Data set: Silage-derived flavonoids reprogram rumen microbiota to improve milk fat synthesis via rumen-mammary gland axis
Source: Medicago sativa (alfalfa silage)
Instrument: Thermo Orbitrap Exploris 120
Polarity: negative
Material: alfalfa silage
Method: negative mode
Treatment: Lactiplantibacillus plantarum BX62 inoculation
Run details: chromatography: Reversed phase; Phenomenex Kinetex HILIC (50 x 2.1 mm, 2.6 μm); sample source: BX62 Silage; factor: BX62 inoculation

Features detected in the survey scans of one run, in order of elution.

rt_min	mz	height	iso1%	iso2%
3.74	428.263	2.1e6	-	-
3.74	595.285	1.6e6	55	-
3.74	627.279	1.2e6	-	-
3.74	1017.520	1.1e6	-	-
3.74	285.169	1.0e6	-	-
3.74	492.245	3.2e6	64	-
3.74	377.089	2.0e6	-	-
3.74	333.107	1.9e6	35	-
3.74	672.278	1.2e6	-	-
3.74	609.283	1.1e6	79	-
3.74	536.234	1.1e6	-	-
3.74	295.052	1.1e6	-	-
3.74	159.102	9.8e5	-	-
3.75	432.074	4.6e6	23	-
3.75	287.055	3.6e6	-	-
3.75	390.191	3.1e6	19	-
3.75	383.068	2.7e6	43	-
3.75	481.232	1.7e6	39	-
3.75	259.154	1.7e6	-	-
3.75	412.268	1.7e6	-	-
3.75	331.237	1.4e6	-	-
3.75	212.074	1.3e6	-	-
3.75	340.210	1.3e6	-	-
3.75	221.117	9.9e5	-	-
3.76	667.222	4.0e6	35	-
3.76	295.154	3.7e6	-	-
3.76	993.479	3.4e6	61	42
3.76	653.424	2.6e6	45	-
3.76	249.111	2.1e6	-	-
3.76	529.279	1.2e6	-	-
3.76	935.974	1.1e6	-	-
3.76	884.475	9.4e5	69	-
3.76	941.471	5.3e6	-	-
3.76	205.122	3.8e6	-	-
3.76	242.175	2.6e6	-	-
3.76	949.487	2.6e6	112	-
3.76	112.987	2.3e6	-	-
3.76	265.143	1.9e6	-	-
3.76	307.044	1.6e6	-	-
3.76	459.258	1.3e6	-	-
3.76	281.138	1.3e6	-	-
3.76	693.358	1.3e6	-	-
3.76	1008.504	1.1e6	151	-
3.76	839.441	1.0e6	66	-
3.77	390.100	1.7e6	-	-
3.77	365.160	1.3e6	-	-
3.77	1000.988	1.2e6	76	-
3.77	269.138	1.2e6	-	-
3.77	376.141	1.1e6	-	-
3.77	463.104	1.0e6	-	-
3.77	443.246	9.9e5	-	-
3.78	343.081	4.4e6	21	-
3.78	434.090	4.1e6	24	-
3.78	956.978	3.8e6	38	-
3.78	314.196	2.9e6	-	-
3.78	255.159	2.8e6	-	-
3.78	269.175	2.6e6	-	-
3.78	420.259	2.3e6	-	-
3.78	444.259	2.2e6	-	-
3.78	651.132	1.8e6	-	-
3.78	681.419	1.6e6	-	-
3.78	1059.497	1.3e6	63	-
3.78	935.473	1.3e6	57	-
3.78	573.290	1.2e6	-	-
3.78	395.006	1.2e6	-	-
3.78	428.083	1.1e6	-	-
3.78	355.210	1.0e6	-	-
3.78	527.215	9.5e5	-	-
3.78	415.162	4.6e6	22	-
3.78	398.211	4.2e6	37	-
3.78	1015.498	4.1e6	75	-
3.78	393.240	3.9e6	42	32
3.78	942.468	3.6e6	68	-
3.78	112.987	2.9e6	-	-
3.78	447.193	2.7e6	-	-
3.78	357.263	2.1e6	-	-
3.78	649.394	1.7e6	39	-
3.78	415.081	1.7e6	-	-
3.78	974.492	1.6e6	-	-
3.78	283.060	1.1e6	-	-
3.79	311.055	2.8e6	-	-
3.79	425.198	2.5e6	-	-
3.79	448.235	2.1e6	-	-
3.79	925.476	1.9e6	53	-
3.79	281.175	1.6e6	-	-
3.79	411.202	1.5e6	57	-
3.79	431.264	1.5e6	-	-
3.79	163.040	1.3e6	-	-
3.79	933.438	1.3e6	87	-
3.79	107.944	1.2e6	-	-
3.79	948.483	1.2e6	94	-
3.79	397.705	1.1e6	-	-
3.79	388.196	1.0e6	-	-
3.79	413.718	5.8e6	30	-
3.79	273.169	1.9e6	-	-
3.79	367.224	9.4e5	-	-
3.80	963.485	3.5e6	114	-
3.80	426.284	3.2e6	25	-
3.80	795.411	2.9e6	51	24
3.80	361.177	2.8e6	-	-
3.80	1007.453	2.4e6	51	44
3.80	209.117	2.2e6	-	-
3.80	883.448	1.7e6	95	-
3.80	555.352	1.4e6	-	-
3.81	269.081	6.6e6	18	-
3.81	278.038	2.6e6	-	-
3.81	434.723	2.3e6	-	-
3.81	475.123	2.0e6	-	-
3.81	165.128	1.6e6	-	-
3.81	695.434	1.5e6	-	-
3.81	843.434	1.4e6	56	-
3.81	795.934	1.4e6	-	-
3.81	947.607	1.2e6	59	-
3.81	579.272	1.2e6	-	-
3.81	683.398	1.1e6	-	-
3.81	685.117	9.5e5	-	-
3.81	898.453	5.1e6	120	-
3.81	913.440	2.5e6	53	-
3.81	389.123	2.3e6	-	-
3.81	348.180	1.4e6	-	-
3.81	599.081	1.4e6	-	-
3.81	405.084	1.3e6	-	-
3.81	173.118	1.2e6	-	-
3.81	251.164	1.0e6	-	-
3.82	283.154	4.3e6	16	-
3.82	290.142	2.4e6	-	-
3.82	890.457	2.0e6	108	-
3.82	572.377	1.1e6	-	-
3.82	244.154	7.5e6	14	-
3.82	421.214	1.4e6	50	-
3.82	337.164	1.2e6	-	-
3.82	349.139	1.1e6	-	-
3.83	825.926	4.0e6	16	-
3.83	649.212	3.1e6	40	-
3.83	317.195	2.2e6	-	-
3.83	179.107	1.7e6	-	-
3.83	259.190	1.4e6	-	-
3.83	440.204	1.3e6	-	-
3.83	949.619	1.2e6	-	-
3.83	677.352	1.2e6	-	-
3.83	499.180	1.0e6	-	-
3.83	869.934	9.9e5	-	-
3.84	507.091	1.7e6	-	-
3.84	969.466	1.5e6	87	-
3.84	368.243	9.9e5	-	-
3.84	377.159	4.6e6	26	-
3.84	752.393	3.0e6	68	-
3.84	429.157	2.5e6	33	-
3.84	594.277	2.4e6	-	-
3.84	745.406	2.3e6	92	-
3.84	265.143	2.1e6	-	-
3.84	581.288	2.1e6	80	-
3.84	1009.605	1.3e6	69	-
3.84	993.610	1.3e6	59	-
3.84	817.428	1.2e6	128	-
3.84	285.169	1.1e6	-	-
3.84	672.377	1.1e6	76	-
3.84	574.394	1.1e6	-	-
3.84	425.216	1.0e6	-	-
3.84	249.125	9.7e5	-	-
3.85	463.086	2.3e6	45	-
3.85	681.452	1.9e6	-	-
3.85	995.625	1.6e6	57	-
3.85	503.248	1.4e6	-	-
3.85	793.398	1.1e6	-	-
3.85	517.315	1.0e6	-	-
3.85	489.195	9.6e5	-	-
3.85	608.378	3.5e6	38	-
3.85	896.396	3.0e6	-	-
3.85	699.466	2.7e6	45	-
3.85	74.381	2.4e6	-	-
3.85	639.444	1.5e6	-	-
3.85	411.235	1.4e6	-	-
3.85	309.100	1.3e6	-	-
3.85	381.226	9.9e5	-	-
3.86	285.206	6.3e6	18	-
3.86	617.460	2.0e6	-	-
3.86	390.239	1.9e6	-	-
3.86	413.078	1.3e6	-	-
3.86	599.272	1.1e6	-	-
3.86	675.423	1.1e6	-	-
3.86	325.165	1.0e6	-	-
3.87	405.321	5.0e6	25	-
3.87	261.058	4.1e6	18	-
3.87	323.198	2.2e6	-	-
3.87	569.070	2.2e6	-	-
3.87	679.436	1.9e6	-	-
3.87	447.695	1.4e6	-	-
3.87	508.760	1.2e6	-	-
3.87	629.293	1.1e6	-	-
3.87	715.378	1.1e6	66	-
3.87	305.048	3.7e6	17	-
3.87	627.279	3.6e6	39	-
3.87	74.381	3.5e6	-	-
3.87	606.362	3.2e6	36	-
3.87	602.293	2.5e6	53	-
3.87	381.276	2.0e6	-	-
3.87	594.778	1.8e6	-	-
3.87	338.171	1.5e6	45	-
3.87	925.403	1.5e6	-	-
